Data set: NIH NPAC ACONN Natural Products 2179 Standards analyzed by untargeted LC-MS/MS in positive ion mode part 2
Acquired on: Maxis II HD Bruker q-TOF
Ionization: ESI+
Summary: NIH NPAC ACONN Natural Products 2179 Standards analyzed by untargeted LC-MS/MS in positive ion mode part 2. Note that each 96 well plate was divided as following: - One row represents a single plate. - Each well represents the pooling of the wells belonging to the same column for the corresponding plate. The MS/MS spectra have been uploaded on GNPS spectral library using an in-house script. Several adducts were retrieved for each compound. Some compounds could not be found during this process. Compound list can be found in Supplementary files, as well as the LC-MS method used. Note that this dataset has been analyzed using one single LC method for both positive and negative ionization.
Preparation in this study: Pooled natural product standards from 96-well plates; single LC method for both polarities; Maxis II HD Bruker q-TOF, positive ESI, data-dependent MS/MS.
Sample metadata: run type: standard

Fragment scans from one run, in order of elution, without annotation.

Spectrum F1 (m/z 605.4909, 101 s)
575.971 8
575.487 21
566.487 11
546.476 11
545.984 14
545.490 96
536.483 6
527.475 16
453.956 7
321.926 6
317.949 5
256.964 6
247.935 13
243.948 7
189.971 5
188.965 12
173.946 11
172.954 6
171.958 16
170.958 100
168.964 11
157.932 6
155.935 43
154.942 4
153.941 5
152.946 59
150.953 8
137.922 5

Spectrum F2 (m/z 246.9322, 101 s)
204.938 6
189.915 16
187.078 3
187.002 50
186.929 40
171.904 47
171.868 3
168.990 13
168.918 24
162.004 2
159.007 100
153.969 2
153.895 18
145.995 2
144.931 4
143.983 36
143.014 29
140.998 19
136.902 2
131.057 4
125.974 6
125.000 19
124.098 3
119.061 3
108.912 4
97.013 4
90.903 9
76.980 2

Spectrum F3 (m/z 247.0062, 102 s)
204.938 7
189.914 25
188.925 4
187.004 64
186.930 84
176.972 7
173.896 9
171.905 49
168.992 34
168.919 44
167.015 5
160.011 4
159.008 100
158.967 4
153.894 28
143.984 22
143.013 54
140.997 6
139.000 6
126.998 4
125.972 8
125.001 34
124.084 6
108.914 9
95.051 5
90.903 31
82.023 5
78.999 5

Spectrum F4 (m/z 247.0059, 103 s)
204.939 6
189.916 8
187.002 35
186.930 58
186.894 4
171.904 30
169.099 12
168.991 32
168.918 34
167.992 4
159.007 100
153.896 17
144.935 3
143.984 24
143.012 38
141.105 8
140.994 12
139.003 5
127.976 3
125.002 14
124.979 3
113.110 6
109.976 5
99.002 5
96.081 6
90.906 9
80.994 3
79.020 4

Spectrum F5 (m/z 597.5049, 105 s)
545.978 10
545.488 7
537.499 7
528.999 28
528.502 100
519.999 5
519.500 28
507.506 10
472.493 13
472.399 5
464.804 4
463.499 6
453.948 6
451.988 7
451.489 5
433.946 7
404.470 5
321.931 8
319.934 4
287.248 5
268.926 4
256.966 5
247.935 10
154.983 18
152.947 6
139.058 7
138.976 6
136.975 18

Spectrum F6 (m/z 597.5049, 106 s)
546.003 7
538.009 10
537.511 10
529.008 18
528.496 100
520.242 5
519.928 9
519.490 31
507.505 8
498.497 12
463.495 6
454.936 10
451.977 8
451.502 22
449.891 5
433.949 5
424.479 6
403.221 5
349.061 6
339.726 6
338.950 5
328.986 7
211.775 6
174.989 6
172.995 7
136.972 5
120.926 5
79.023 8

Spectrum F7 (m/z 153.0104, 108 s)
150.963 3
146.020 4
141.989 21
141.016 31
140.979 15
138.997 5
135.927 5
125.005 4
124.980 4
123.978 9
123.008 12
122.968 4
120.942 6
118.017 20
114.004 4
110.020 16
109.968 5
109.011 6
106.976 3
104.994 9
101.014 28
97.008 100
88.991 11
88.975 4
88.013 4
79.020 5
78.996 30
72.933 5

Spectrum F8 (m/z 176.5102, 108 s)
147.004 1
146.008 13
137.004 3
125.012 14
118.994 2
118.002 4
117.004 4
116.006 32
113.018 1
109.987 2
108.995 2
108.010 1
107.989 2
107.001 5
105.012 3
104.015 50
97.995 1
97.004 2
96.002 12
95.009 100
87.999 3
86.993 12
86.003 30
77.987 4
76.998 8

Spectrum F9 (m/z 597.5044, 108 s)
568.266 6
565.966 14
537.503 21
529.773 7
529.002 27
528.495 100
519.993 10
519.477 17
507.498 20
498.496 7
489.497 6
472.483 5
456.987 6
453.967 8
451.493 17
442.503 6
413.968 9
341.952 6
277.041 6
250.908 15
247.932 8
188.966 9
186.989 6
175.987 7
173.015 8
154.986 26
152.951 6
136.974 7

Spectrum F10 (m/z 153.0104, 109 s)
150.969 7
141.989 7
141.016 45
140.979 24
139.002 10
132.016 5
127.007 5
124.988 7
123.972 7
123.009 26
122.972 12
118.016 16
110.019 10
109.012 5
108.993 7
107.948 4
107.076 5
106.979 14
104.995 26
101.108 7
101.013 20
100.944 4
97.007 100
92.007 9
90.947 4
88.994 8
88.970 8
78.997 23

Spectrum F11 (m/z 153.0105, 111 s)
142.994 15
141.987 45
141.015 35
140.981 43
138.999 6
138.966 5
137.910 8
123.979 11
123.007 14
122.972 9
118.016 18
117.981 6
116.021 6
115.019 4
110.018 19
108.995 20
107.911 6
104.996 19
101.014 27
97.007 100
95.051 9
93.014 9
90.980 13
90.943 6
88.991 30
78.996 44
77.018 5
72.941 7

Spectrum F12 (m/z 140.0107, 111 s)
124.968 12
110.065 10
105.966 8
99.003 44
97.008 100
90.988 8
81.958 4
80.049 9
78.997 37

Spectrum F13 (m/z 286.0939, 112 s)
272.078 44
254.067 22
240.050 30
222.039 57
204.030 57
194.044 6
179.053 4
178.049 18
176.035 83
166.049 31
161.045 10
160.039 100
150.057 12
149.045 9
148.041 62
138.056 11
132.045 24
124.036 7
121.061 6
120.045 15
110.060 13
105.044 13
104.050 7
98.978 4
93.030 4
92.049 9
79.023 9
78.035 6

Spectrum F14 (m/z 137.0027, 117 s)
134.936 1
125.014 11
120.962 6
116.004 5
109.007 4
107.996 5
104.015 51
100.982 2
99.010 4
97.005 6
96.073 1
95.999 80
95.973 4
95.009 100
92.020 2
87.998 4
86.992 59
86.111 2
86.004 25
79.033 4
78.014 3
77.988 19
71.008 3

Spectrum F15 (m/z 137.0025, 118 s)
125.012 10
116.006 8
107.988 8
105.938 2
104.015 35
102.955 3
99.004 2
98.131 1
97.003 4
96.097 2
95.999 51
95.009 100
88.003 3
86.993 28
86.002 12
80.016 3
78.996 3
78.014 3
77.987 10
74.975 3
73.978 3

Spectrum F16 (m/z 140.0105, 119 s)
124.969 30
123.979 7
122.983 22
117.015 11
115.011 15
113.008 12
110.005 12
109.974 9
104.963 15
99.002 84
97.008 100
96.970 10
88.988 24
80.991 34

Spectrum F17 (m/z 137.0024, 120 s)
134.981 4
125.011 3
120.955 3
120.005 3
118.992 4
118.948 4
116.995 6
116.934 3
116.005 2
109.988 2
108.997 2
108.103 2
104.014 31
102.952 2
101.959 2
99.007 2
97.004 4
95.998 48
95.009 100
88.994 2
88.005 5
87.923 2
86.993 68
86.003 22
79.019 2
78.989 3
77.990 13
76.998 8

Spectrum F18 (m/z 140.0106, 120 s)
124.964 15
122.973 6
120.948 8
119.011 7
115.021 7
113.020 4
111.007 5
110.010 14
109.000 7
104.961 10
99.003 62
97.008 100
92.994 4
88.989 17
80.991 10
78.995 12
78.965 8
77.019 8

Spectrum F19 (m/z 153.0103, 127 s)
150.964 13
141.992 13
141.014 77
140.979 28
138.950 7
132.010 8
127.001 6
123.006 63
122.969 16
120.023 10
118.983 7
118.014 26
114.075 9
110.020 9
109.015 18
108.990 19
108.959 7
107.014 7
104.995 32
101.015 15
97.007 100
96.874 6
91.980 6
90.949 14
88.991 13
79.023 18
78.997 51
72.936 7

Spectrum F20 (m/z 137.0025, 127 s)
125.995 4
125.010 15
122.970 2
120.965 3
118.948 2
116.005 23
109.024 3
108.995 4
107.000 7
106.008 2
105.014 3
104.132 3
104.015 54
102.954 4
99.005 3
98.113 4
97.003 8
95.999 85
95.010 74
87.998 3
87.928 6
86.992 100
86.003 38
79.021 3
78.049 3
77.986 15
76.998 9
73.937 2

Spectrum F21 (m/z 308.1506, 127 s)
267.156 26
256.947 13
252.065 11
248.961 34
233.909 10
230.963 32
200.069 16
193.047 17
188.965 99
178.018 12
174.058 12
173.940 23
170.956 58
165.056 57
165.036 17
159.011 15
152.946 100
145.053 21
137.915 13
137.061 12
136.973 12
134.060 12
119.048 32
105.035 10
98.096 73
74.930 89
74.913 12
71.917 11

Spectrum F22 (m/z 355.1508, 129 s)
355.146 42
345.081 22
337.142 54
324.127 18
323.125 55
323.097 41
312.097 26
306.094 46
305.115 100
294.088 19
293.101 21
280.065 29
266.067 20
234.954 20
234.070 19
208.097 23
207.078 19
202.082 35
188.072 20
178.053 20
176.070 36
163.074 20
161.029 22
155.065 22
148.073 19
138.059 18
121.061 20
113.022 41

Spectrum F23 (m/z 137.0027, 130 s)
125.015 3
119.995 3
116.991 2
116.007 22
113.013 4
109.992 4
108.009 3
107.001 3
104.015 63
102.953 12
101.914 3
99.006 2
95.999 87
95.968 3
95.009 100
89.994 2
87.923 2
87.062 3
87.037 3
86.993 81
86.004 35
77.988 30
76.997 3
74.977 2
70.940 2

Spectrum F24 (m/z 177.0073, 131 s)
174.988 2
147.006 11
146.007 7
138.006 4
126.009 14
125.011 6
118.003 4
117.004 19
116.006 15
109.986 3
108.997 6
107.002 3
105.013 10
104.014 50
100.982 3
99.981 2
99.000 1
97.004 12
96.061 1
96.007 27
95.009 100
91.056 2
87.995 6
87.000 9
86.004 32
77.985 2
77.082 1
76.999 6

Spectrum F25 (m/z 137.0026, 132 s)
125.012 5
120.965 4
119.914 2
116.994 5
116.007 25
109.990 2
107.002 3
105.012 3
104.015 50
103.992 2
100.941 2
97.004 4
95.999 52
95.978 5
95.009 100
87.999 6
87.934 4
87.082 3
86.992 72
86.002 26
80.013 3
79.022 3
78.992 3
78.042 2
78.014 2
77.988 10
72.991 4
70.975 2

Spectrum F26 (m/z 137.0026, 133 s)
134.977 2
125.038 3
120.963 3
119.920 3
118.000 2
117.005 5
116.006 28
115.913 3
108.012 9
104.013 43
102.953 2
99.013 3
97.000 10
95.999 62
95.010 100
87.997 8
87.930 5
87.042 4
86.992 80
86.957 3
86.002 25
83.018 2
82.980 3
79.002 3
78.990 2
78.013 4
77.988 16
76.998 11

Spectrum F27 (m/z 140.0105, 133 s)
135.969 14
127.950 17
125.971 18
125.002 45
124.965 50
122.950 7
117.015 14
111.996 23
108.970 8
107.962 12
106.993 19
104.960 23
101.995 24
101.006 18
99.003 94
97.985 10
97.008 83
90.986 38
85.045 19
80.993 26
79.024 18
78.997 100
76.950 11

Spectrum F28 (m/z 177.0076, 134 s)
147.006 6
146.008 5
139.001 2
138.979 1
127.006 1
126.008 7
125.011 4
120.971 1
118.001 9
117.004 17
116.006 19
108.995 9
107.997 3
106.999 2
106.012 2
105.014 8
104.015 46
97.004 8
96.005 20
95.100 1
95.009 100
91.053 2
88.000 4
86.994 11
86.096 1
86.003 29
78.995 2
76.999 4

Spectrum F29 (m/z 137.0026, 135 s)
126.011 3
125.012 10
116.004 35
109.990 3
108.956 3
108.009 10
107.002 13
105.944 4
104.013 34
102.950 4
99.006 7
98.985 4
97.000 11
95.999 64
95.965 4
95.008 100
94.984 3
90.121 3
88.998 4
88.936 2
87.996 5
87.930 5
86.992 73
86.003 19
79.021 2
78.013 2
77.988 25
77.001 5

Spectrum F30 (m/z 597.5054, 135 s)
565.974 10
545.964 35
538.053 8
537.505 36
528.998 43
528.497 100
519.497 66
507.507 16
451.468 9
442.976 8
441.129 7
432.981 8
415.028 16
412.925 10
411.948 8
395.481 20
349.083 8
341.937 8
256.970 12
218.103 8
181.050 21
177.055 11
172.999 7
154.993 10
151.025 8
149.952 7
136.977 10
95.015 8
